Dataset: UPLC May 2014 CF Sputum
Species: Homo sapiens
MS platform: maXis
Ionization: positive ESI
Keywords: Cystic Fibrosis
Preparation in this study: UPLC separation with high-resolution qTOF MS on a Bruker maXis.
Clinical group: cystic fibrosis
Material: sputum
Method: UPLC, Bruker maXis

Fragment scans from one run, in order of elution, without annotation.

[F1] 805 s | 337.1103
- 85.950 (36)
- 101.936 (27)
- 115.040 (37)
- 116.963 (32)
- 122.102 (43)
- 151.118 (33)
- 154.943 (29)
- 170.952 (29)
- 171.061 (32)
- 178.957 (30)
- 179.040 (43)
- 179.959 (29)
- 198.988 (100)
- 199.991 (28)
- 258.873 (32)
- 278.335 (30)
- 280.089 (28)
- 311.022 (28)

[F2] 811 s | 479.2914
- 131.002 (45)
- 167.031 (46)
- 176.022 (48)
- 209.002 (45)
- 226.010 (60)
- 313.213 (75)
- 314.204 (47)
- 320.946 (52)
- 322.916 (56)
- 331.221 (53)
- 342.985 (44)
- 343.884 (46)
- 346.918 (45)
- 353.908 (57)
- 368.918 (43)
- 385.208 (47)
- 387.240 (100)
- 387.943 (45)

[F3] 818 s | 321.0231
- 112.997 (13)
- 136.938 (13)
- 149.011 (27)
- 154.983 (11)
- 155.032 (11)
- 171.064 (100)
- 172.063 (25)
- 177.019 (15)
- 179.021 (12)
- 183.985 (12)
- 191.069 (14)
- 199.997 (11)
- 226.889 (13)
- 228.969 (58)
- 229.024 (25)
- 234.993 (11)
- 246.990 (35)
- 248.982 (12)

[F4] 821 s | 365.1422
- 127.960 (37)
- 153.122 (37)
- 157.014 (46)
- 171.066 (38)
- 177.021 (50)
- 196.921 (37)
- 196.982 (51)
- 198.994 (46)
- 200.092 (48)
- 245.026 (39)
- 252.025 (50)
- 257.044 (47)
- 276.758 (39)
- 305.103 (38)
- 329.008 (39)
- 357.260 (44)
- 363.208 (39)
- 365.139 (100)

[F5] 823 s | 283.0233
- 117.014 (49)
- 131.000 (100)
- 149.009 (88)
- 162.029 (44)
- 163.032 (44)
- 164.007 (58)
- 167.924 (46)
- 171.062 (91)
- 171.087 (46)
- 185.014 (46)
- 188.989 (55)
- 192.975 (73)
- 193.995 (58)
- 207.999 (50)
- 220.015 (49)
- 239.037 (45)
- 246.994 (44)
- 255.036 (53)

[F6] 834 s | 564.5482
- 138.135 (28)
- 207.079 (44)
- 209.071 (100)
- 247.009 (24)
- 335.896 (22)
- 338.097 (24)
- 353.927 (29)
- 371.960 (33)
- 373.915 (24)
- 413.266 (51)
- 414.890 (38)
- 423.390 (35)
- 463.407 (34)
- 467.964 (25)
- 473.940 (24)
- 474.572 (30)
- 481.877 (24)
- 482.986 (25)

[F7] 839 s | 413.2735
- 115.029 (38)
- 130.996 (46)
- 174.010 (39)
- 180.108 (51)
- 188.992 (51)
- 191.023 (38)
- 195.809 (43)
- 200.979 (45)
- 203.167 (48)
- 223.931 (37)
- 227.018 (51)
- 228.973 (100)
- 246.970 (70)
- 256.964 (43)
- 283.949 (40)
- 298.966 (39)
- 302.958 (40)
- 325.113 (38)

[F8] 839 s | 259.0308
- 94.016 (28)
- 98.972 (18)
- 113.972 (23)
- 125.834 (20)
- 129.990 (24)
- 131.001 (100)
- 131.037 (24)
- 133.002 (33)
- 134.098 (19)
- 135.025 (21)
- 138.135 (19)
- 143.986 (24)
- 150.018 (21)
- 151.177 (24)
- 167.019 (19)
- 168.969 (18)
- 184.995 (21)
- 200.923 (19)

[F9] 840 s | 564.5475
- 115.055 (27)
- 149.082 (33)
- 152.063 (33)
- 159.054 (29)
- 160.051 (30)
- 206.014 (27)
- 207.070 (100)
- 209.069 (35)
- 357.877 (26)
- 373.923 (25)
- 389.960 (25)
- 392.236 (30)
- 401.832 (30)
- 414.271 (42)
- 432.964 (28)
- 470.345 (28)
- 471.299 (26)
- 561.299 (26)
